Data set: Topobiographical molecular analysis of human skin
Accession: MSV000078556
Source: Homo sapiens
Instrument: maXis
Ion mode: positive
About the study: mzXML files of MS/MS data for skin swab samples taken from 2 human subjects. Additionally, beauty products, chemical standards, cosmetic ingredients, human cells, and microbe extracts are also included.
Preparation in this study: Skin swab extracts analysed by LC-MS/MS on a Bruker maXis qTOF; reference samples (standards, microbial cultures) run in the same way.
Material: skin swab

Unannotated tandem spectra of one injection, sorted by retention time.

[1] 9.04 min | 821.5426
strong (>30%): 821.5381 365.1338
medium (5-30%): 366.1379 549.3380 817.5866 495.2867 819.5222
weak (<5%): 367.1428 695.3966 696.3982 818.3870 818.5932 819.5781 130.0637 211.1060 171.1187 129.0517 175.9850 352.1885 180.0941 442.2012 577.3723

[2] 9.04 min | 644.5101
strong (>30%): 644.5048
medium (5-30%): 309.2735 327.2531 150.0284 193.0494 439.3754 642.4743 365.1385 327.7563 609.4716 201.1141 436.4839 570.9173 105.0675 141.1181 147.0698 215.1520 333.2030 369.2319 184.2101 309.2327 329.1530

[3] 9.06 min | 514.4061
strong (>30%): 175.0147 255.1229 177.0897 181.0487
medium (5-30%): 469.3440 315.1696 329.1826 256.1222 105.0306 135.0410 470.3461 176.0169 193.0250 199.0615 316.1733 178.0939 177.0167 377.1979 153.0553
weak (<5%): 477.3050 182.0465 497.3842

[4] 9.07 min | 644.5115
strong (>30%): 644.5052 253.0688 271.0805
medium (5-30%): 383.2065 207.0665 254.0727 233.1727 496.3278 255.1974 309.2747 133.0639 235.0572 600.4409 272.0804 277.2116 642.4722 209.0688 109.0998 136.0815 137.1364 151.0799 273.0815

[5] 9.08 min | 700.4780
strong (>30%): 700.4753
medium (5-30%): 309.2765 321.1512 377.1927 256.1273 310.2827 607.4741 177.0866 201.1215 219.1377 274.1385 293.1599 530.3370 697.5471 322.1639
weak (<5%): 191.0687 319.1858 377.2597 623.4625 145.0626 261.0928 679.6447

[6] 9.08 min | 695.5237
strong (>30%): 506.3475 320.1482 228.1368 394.2209 246.1459 274.1423 256.1358 618.4647 321.1508 377.2094 376.2079
medium (5-30%): 145.0627 201.1326 229.1188 302.1389 219.1393 229.1425 507.3463 338.1554 173.0588 191.0718 434.2855

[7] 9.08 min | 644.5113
strong (>30%): 253.0679 644.5104 271.0807 383.2072 495.3324
medium (5-30%): 207.0645 161.0607 235.0575 384.2126 181.0479 640.9567 309.2774 365.1304 496.3336 391.2501 313.2723 163.0731 641.9398 642.4720 209.0788 133.0625 109.0999

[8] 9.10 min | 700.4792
strong (>30%): 700.4745
medium (5-30%): 309.2804 228.1371 274.1397 256.1349 528.3278 416.2073 321.1448 137.1294 697.5650 233.0784 284.1180 163.0715 202.1275 310.2898 174.0683 437.2446 171.0954 377.2064 320.1448 155.1067 229.1201

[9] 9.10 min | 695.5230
strong (>30%): 320.1467 506.3516 394.2220 507.3433 321.1476 256.1344 201.1269 618.4714 246.1469
medium (5-30%): 274.1457 376.2111 177.0864 257.1340 678.5034 322.1530 228.1377 229.1186 377.2125 695.5244 395.2216 202.1229 219.1373

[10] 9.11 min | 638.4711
strong (>30%): 635.4509 638.4683 635.9897 635.4735 636.4659
medium (5-30%): 626.9778 173.1529 627.4725 231.1941 115.1086 627.9821 174.1535 117.0907 629.4495 243.1723 630.4598 270.2224 269.7228 623.5222 298.7403 621.4221
weak (<5%): 411.3573

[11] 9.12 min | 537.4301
strong (>30%): 537.4272 243.0981 383.2565 397.2693
medium (5-30%): 145.1211 146.1221 244.1000 493.3225 398.2768 206.1897 384.2595 187.0367 535.4113 98.9832 367.1301 207.1357 399.2499 401.2148 141.1678 175.0129 175.1131 301.1553

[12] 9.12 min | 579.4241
strong (>30%): 579.4225 577.3583
medium (5-30%): 537.4261 538.4410 341.3314 536.3747 175.0158 289.2177 105.0302 243.1739 155.0671 301.1588 319.1680 339.3157 561.4705 159.1363 178.0934 335.1840 441.2971
weak (<5%): 274.1765 202.1134 323.3586

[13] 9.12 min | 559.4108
strong (>30%): 559.4069 177.0906
medium (5-30%): 339.3255 185.1132 178.0935 201.1114 179.0950 141.1144 265.0825 273.1691 557.4233 175.0143 110.1029 153.0387 98.0678 191.1196 186.1155 202.1077 257.9444 340.3213 365.1329 545.4095

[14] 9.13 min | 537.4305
strong (>30%): 537.4250 383.2517 243.0965 397.2693
medium (5-30%): 145.1208 366.1480 398.2754 384.2536 98.9841 493.3266 221.1512 239.1691 121.1021 121.0649 154.9483 265.1789 535.3301 455.3502 477.4696 494.3549 123.1167 175.0122

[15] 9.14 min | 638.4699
strong (>30%): 638.4668 635.4523 636.4524 635.9911
medium (5-30%): 626.9702 173.1522 117.0899 627.9768 627.4722 629.4501 231.1939 495.3274 115.1106 175.1329 509.3070 629.9477 211.0991 174.1541 405.3180
weak (<5%): 253.0681 185.1342 628.4783

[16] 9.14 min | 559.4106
strong (>30%): 559.4083
medium (5-30%): 339.3220 185.1142 177.0886 265.0788 105.0329 557.4183 544.4981 405.2371 209.1119 521.4214 101.0573 343.3022 123.0417 146.9758 191.0069 524.4517 266.0862 299.2023 340.3359 377.2751 441.2990

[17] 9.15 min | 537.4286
strong (>30%): 537.4258 243.0976 383.2539 397.2695 145.1214 177.0901
medium (5-30%): 239.1636 397.3208 221.1512 398.2725 384.2556 124.9976 535.4079 163.1128 178.0933 105.0333 244.1032 187.0449 493.3381 98.9822 367.1607 129.0523

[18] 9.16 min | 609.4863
strong (>30%): 350.1955 276.1222 294.1324 141.1118
medium (5-30%): 204.1383 351.2002 174.1252 177.0883 147.1143 607.4183 273.1654 295.1352 91.0530 121.0636 202.1215 248.1273 401.2134 112.0869 277.1223 341.2622 377.1944 183.0975

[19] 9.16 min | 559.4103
strong (>30%): 559.4080
medium (5-30%): 185.1131 265.0814 521.4149 557.4073 253.2182 177.0866 266.0847 251.7934 227.8115 131.0839 147.0844 132.9914 186.1121 209.1208 273.1801
weak (<5%): 109.0956 145.1019 178.0881 255.2313 314.3135 418.1474

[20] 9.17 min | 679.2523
strong (>30%): 365.1353 337.1035
medium (5-30%): 283.2608 366.1384 338.1064 676.6024 279.1306 177.0882 339.1094 284.2655 269.7242 465.3336
weak (<5%): 677.6040 677.5146 365.7144

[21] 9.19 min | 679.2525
strong (>30%): 365.1349 337.1045
medium (5-30%): 283.2630 676.5991 677.4137 366.1370 284.2635 477.3808 239.1452 338.1074 521.3917 112.0874 677.6176 177.0946
weak (<5%): 367.1441 675.4273 383.2457 522.4060 301.2107 663.4904 465.3287

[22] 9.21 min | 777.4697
strong (>30%): 777.4665
medium (5-30%): 417.1867 177.0909 399.1756 497.1537 178.0930 378.1982 105.0315 175.0118 377.1954 637.3085 193.0277 757.5024 327.1193 418.1927 375.1149 123.0418
weak (<5%): 379.2017 400.1855 775.5674 498.1612 261.1573

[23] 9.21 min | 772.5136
strong (>30%): 377.1933 756.4865 177.0895 755.4824
medium (5-30%): 378.2005 105.0329 379.1959 337.1016 175.0107 451.3575 106.0370 615.3292 178.0962 770.5751 757.5000 411.3733 235.2534 255.1590 417.1916 485.2857 233.1843 123.0414

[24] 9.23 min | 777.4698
strong (>30%): 777.4672
medium (5-30%): 417.1876 399.1780 177.0888 105.0321 175.0102 418.1883 400.1808 756.4903
weak (<5%): 497.1540 378.1964 261.1219 327.1211 637.3054 377.1892 111.0445 379.1969 616.3311 178.0922 757.4879 295.1484 255.1552

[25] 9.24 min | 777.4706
strong (>30%): 777.4675
medium (5-30%): 417.1857 399.1755 377.1930 177.0902
weak (<5%): 378.1949 497.1591 327.1178 756.4921 105.0332 175.0130 418.1893 757.5005 637.3024 261.1208 379.2025 775.5616 419.1823 137.0946 193.0265 201.1130 309.2737

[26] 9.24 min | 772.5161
strong (>30%): 377.1943 755.4840 756.4856 177.0901 378.1969
medium (5-30%): 105.0327 757.4877 417.1850 561.3948 111.0434 562.3949 178.0924 129.0548 399.1737 201.1118 123.0452 770.1057
weak (<5%): 758.4886 327.1237 183.0992 615.3329 375.1160

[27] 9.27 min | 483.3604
strong (>30%): 175.0147
medium (5-30%): 176.0180 142.1105 141.1133 177.0902 193.0226 343.2159 465.3827 345.2391 481.2309 448.2427 194.0249 282.8028 329.1712 333.0003 338.1061 75.0360 445.3598 481.3680 107.9648 417.1847 436.3682

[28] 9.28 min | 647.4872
strong (>30%): 647.4821 337.1044
medium (5-30%): 338.0985 371.2368 313.2712
weak (<5%): 111.1192 631.4775 240.2408 644.5119 267.1641 303.2880 243.1741 408.3228 114.1342 115.1138 313.3029 631.5385 640.9704 174.1595 309.2760 449.4177 607.9252

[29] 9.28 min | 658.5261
strong (>30%): 658.5221 411.3607
medium (5-30%): 309.2697 117.0884 341.2661 656.4986 412.3650 615.4829 269.7113 614.4919 233.1616 401.2281 656.0068 311.2638 313.0671 653.3718 107.0516 242.2015 426.3139 482.3613 530.7311 291.1945

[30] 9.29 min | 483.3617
strong (>30%): 175.0144
medium (5-30%): 176.0187 112.0863 315.1729 164.0799 107.9648 147.0193 142.1095 193.0223 218.1135 283.1787 329.1873 141.1178 177.0946 203.0785 415.1729 442.3188 481.3965 178.0961 344.1870 441.3088 211.0921

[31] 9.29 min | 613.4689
strong (>30%): 341.2658
medium (5-30%): 342.2688 177.0908 215.1246 105.0333 129.0526 613.4667 487.3232 255.1960 283.2655 469.3094 359.2782 377.1962 309.2726 437.3571 343.2694 611.4547 201.1085 451.3077 577.3013 337.0996 401.2083

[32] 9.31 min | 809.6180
strong (>30%): 809.6099
medium (5-30%): 115.1115 283.2617 117.0924 231.1917 175.1342 173.1523 233.1703 365.1361 174.1558 177.0919 323.1562
weak (<5%): 366.1418 407.2987 801.6301 129.0515 313.1458 337.1088 414.8202 487.3218 341.2651 342.0397

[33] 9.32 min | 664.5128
strong (>30%): 664.5099
medium (5-30%): 655.9954 173.1537 656.4997 365.1357
weak (<5%): 656.9971 658.4730 657.4943 661.5167 115.1101 117.0915 269.7231 175.1336 429.2810 658.0127 174.1552 231.1948 233.1737 227.1998 660.5185 661.8325 301.2105

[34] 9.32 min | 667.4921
strong (>30%): 667.4885 664.5085 665.0090 665.5121
medium (5-30%): 655.9963 173.1524 231.1947 115.1097 117.0903 227.2002 656.4911 233.1761
weak (<5%): 387.2755 175.1427 658.4770 327.7729 289.2341 313.1946 429.2809

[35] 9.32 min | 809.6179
strong (>30%): 809.6133
medium (5-30%): 173.1546 283.2628 365.1373 115.1104 175.1317 291.2142 117.0883 231.1928 807.2765 401.2236 174.1567 233.1710 541.3708 284.2667 807.5596 367.1720 807.6487
weak (<5%): 133.0854 807.5180 115.0727 487.3178

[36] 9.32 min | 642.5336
strong (>30%): 313.2711 590.4866 277.2130 607.4919
medium (5-30%): 589.4800 241.1428 369.2606 627.4896 351.2479 451.3707 477.3926 351.2808 506.3867 467.3667 295.2252 267.1574 423.3621 505.3932 609.5043 533.3814 365.1339 625.5003

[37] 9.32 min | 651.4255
strong (>30%): 651.4208 337.1028 648.4827 649.4639 338.1045
medium (5-30%): 379.2477 647.4867 107.9709 214.1530 279.0770 173.1549 192.1048 219.2041 299.0750 109.0644 138.1043 167.1063 203.1634 265.0753 310.1891 330.7327 258.2447

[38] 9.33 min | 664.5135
strong (>30%): 664.5103
medium (5-30%): 655.9965 173.1523 656.5018
weak (<5%): 656.9987 115.1099 227.2009 657.5090 365.1377 117.0894 233.1733 662.5106 658.4677 174.1579 231.1900 661.5253 175.1286 291.2162 366.1400 349.2476 663.0017 270.2243

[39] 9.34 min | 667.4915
strong (>30%): 664.5100 667.4886 665.0107 665.5128
medium (5-30%): 173.1528 655.9952 656.4998 117.0889 657.0019 658.9746 115.1115 227.2002 658.4733 289.2356 233.1736
weak (<5%): 174.1596 665.4213 369.2667 175.1321 659.4735 269.7181 243.1720

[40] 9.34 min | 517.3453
strong (>30%): 377.1880 177.0908 251.0447
medium (5-30%): 378.1879 105.0331 178.0937 515.3870 252.0505 377.2483 477.3032 185.9847 247.1712 391.2048 189.0010 141.1608 295.2231 106.0368 132.9938 260.0916 352.1367 370.1738 105.0717

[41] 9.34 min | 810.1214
strong (>30%): 810.1158 173.1530
medium (5-30%): 283.2624 117.0908 115.1096 365.1368 233.1740 341.2683 284.2623 231.1902 801.6097
weak (<5%): 116.1144 328.2537 807.5301 541.3656 808.6104 802.1084 292.2179 377.1939 801.1064 327.2467 347.2775

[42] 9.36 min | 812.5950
strong (>30%): 809.6130 810.1161 812.5945 810.6163
medium (5-30%): 341.2730 173.1524 365.1295 117.0892 115.1109 231.1930 233.1722 283.2594 808.7006 541.3666 643.4324 323.1112 234.1767 255.1931 377.1924 809.4940 174.1543
weak (<5%): 415.2366

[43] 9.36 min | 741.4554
strong (>30%): 741.4557
medium (5-30%): 298.7429 177.0907 739.6342 105.0324 398.3341 738.5878 337.1071 739.5332 231.2030 269.7179 442.3189 738.2974 117.0906 272.1953 378.2004 739.5899 115.1119 262.2025 720.5059 111.0427 280.2309

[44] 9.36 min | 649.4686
strong (>30%): 649.4620 337.1038
medium (5-30%): 411.3657 612.5075 647.4930 108.9628 269.9825 133.0947 235.0948 594.5313 284.2657 293.2248 417.2415 145.0995 270.7016 367.7821 388.3300
weak (<5%): 101.0593 175.1475 299.2300 326.1894 328.7762

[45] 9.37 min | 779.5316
strong (>30%): 779.5267
medium (5-30%): 777.4648 441.2061 273.1703 540.4361 101.0600 777.5789 201.1076
weak (<5%): 337.1100 454.3499 443.2938 705.5363 255.2288 776.5052 141.1608 377.1924 427.2505 561.4206 119.0891 297.2421 336.1386 402.2200

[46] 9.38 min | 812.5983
strong (>30%): 809.6126 810.1145 812.5929 810.6156
medium (5-30%): 173.1528 115.1109 341.2658 117.0903 371.2391 283.2643 327.2575 175.1307 810.5317 129.0531 284.2692 365.1346 328.2538 231.1930 111.0445 203.1607 385.8111
weak (<5%): 115.0744

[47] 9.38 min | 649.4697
strong (>30%): 649.4670 337.1054
medium (5-30%): 338.1054 255.2313 309.2786 593.5104 647.5330 342.2607 647.4560 286.1383 573.4863 243.1710 313.2718 177.0867 334.8604 379.2494 214.1445 595.5188 646.8783 201.1537 298.7384 121.0935

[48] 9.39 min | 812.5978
strong (>30%): 810.1166 812.5934 809.6141 810.6169
medium (5-30%): 173.1532 341.2663 175.1317 365.1360 323.1107 541.3663 283.2619
weak (<5%): 808.6843 117.0892

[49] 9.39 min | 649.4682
strong (>30%): 649.4659 337.1040
medium (5-30%): 338.1049 308.1444 313.2749 261.1028 342.2702 297.0914 647.4791 190.1247 647.0017
weak (<5%): 279.2069 143.0854 202.1221 298.7523 355.2840 612.5153 101.0594 356.2852 645.2363 185.1317 204.1569

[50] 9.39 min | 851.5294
strong (>30%): 851.5275
medium (5-30%): 849.5633 338.1027 365.1339 337.1021 366.1599 848.1486 175.0134 219.1367 359.2687 367.1192 367.1458 598.9249 117.0950 448.1208 721.5449
weak (<5%): 313.1975 814.5730 173.1484 439.3471 569.3674 807.5883

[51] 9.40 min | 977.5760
strong (>30%): 977.5665 599.2806
medium (5-30%): 177.0893 617.2930 105.0296 578.2942 697.2607 175.0140 527.2274 837.4142 345.1308 600.2847 957.5906 255.1563 478.2569 528.2382 975.7346 835.5452 295.2217 178.1016 838.4212 129.0524

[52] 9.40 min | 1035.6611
strong (>30%): 1035.6605
medium (5-30%): 763.4589 909.5227 341.2686 1032.7238 563.3696 582.3668 1031.7816 129.0558 189.1624 202.1137 709.4149
weak (<5%): 111.0408 277.1312 495.2931 541.3644 687.4528 783.3707 917.4736 1031.3116 518.1971 685.4629

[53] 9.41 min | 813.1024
strong (>30%): 810.1140 813.0943 810.6165 809.6168 173.1522
medium (5-30%): 811.1219 115.1101 365.1354 117.0901 377.1995 341.2665 323.1120 177.0919 233.1739 362.1614 487.3177 231.1969 809.6821 625.3970 284.2645 366.1403 810.4824

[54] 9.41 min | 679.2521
strong (>30%): 365.1351 337.1035
medium (5-30%): 366.1373 338.1069 283.2614
weak (<5%): 272.1954

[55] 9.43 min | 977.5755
strong (>30%): 977.5720
medium (5-30%): 599.2802 617.2916 528.2241 527.2279 956.5998 837.4080 618.3010 477.2444 177.0901 600.2935 578.3062 423.1927
weak (<5%): 601.3824 153.0279 957.5914 175.0132 478.2567 201.1128 579.3044 178.0962 105.0301

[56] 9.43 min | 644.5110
strong (>30%): 341.2666 627.4805 355.2845
medium (5-30%): 628.4858 365.1273 342.2677 129.0538 215.1244 343.1689 269.2115 309.2838 105.0335 310.2804 487.3161 293.1806 272.1920 308.8602 343.2712 393.2271 418.1924 607.4255 101.0594

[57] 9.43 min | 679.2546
strong (>30%): 365.1356 337.1044 338.1067
medium (5-30%): 366.1357 283.2593 367.1425 327.0824
weak (<5%): 676.4738

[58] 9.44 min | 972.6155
strong (>30%): 955.5880 956.5934 577.3001 578.3008 527.2274 617.2964 178.0909 599.2783 111.0429 477.2407 579.3113 98.9857 201.1036
medium (5-30%): 273.1722 957.6088 461.2304 483.2261 177.0902 970.6660 377.1905 600.2886 137.0993

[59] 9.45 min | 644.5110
strong (>30%): 341.2665 627.4833 355.2820
medium (5-30%): 129.0528 337.3113 628.4891 342.2671 644.5044 642.4769 343.2704 630.5038 101.0588 111.0446 483.3744 227.1239 457.3551 309.2801 439.3785 469.3175 327.2459 255.1939 340.2591

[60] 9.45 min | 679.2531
strong (>30%): 365.1349 337.1034 366.1376
medium (5-30%): 338.1082 675.5067 677.5294 676.5166 367.1397 214.1590

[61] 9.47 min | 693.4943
strong (>30%): 693.4908
medium (5-30%): 173.1554 175.1319 115.1108 255.2291 214.1523 269.7189 365.1339 185.1290 279.2210 330.2390 241.1941
weak (<5%): 233.1735 371.2409 231.1578 685.0120 216.9174 417.2986 388.2923 691.5592 272.1910 688.5321

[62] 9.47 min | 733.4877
strong (>30%): 733.4858
medium (5-30%): 255.2321 207.0975 251.0883 354.1655 730.3113 731.5227 205.0829 193.0837 195.1038 561.3416 653.4789 191.0714 243.0624 355.1584 309.2763 233.1769 353.1553 730.5245 233.0776 375.1354 91.0589

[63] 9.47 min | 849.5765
strong (>30%): 849.5687
medium (5-30%): 509.3065 111.0418 846.6179 845.6045 283.2612 510.3123 141.1160 847.5536 723.4225 847.5790 129.0592 563.3715 253.2217 459.2834 641.2980 140.0740 577.3682 583.4467 815.0969
weak (<5%): 205.1920 231.1940
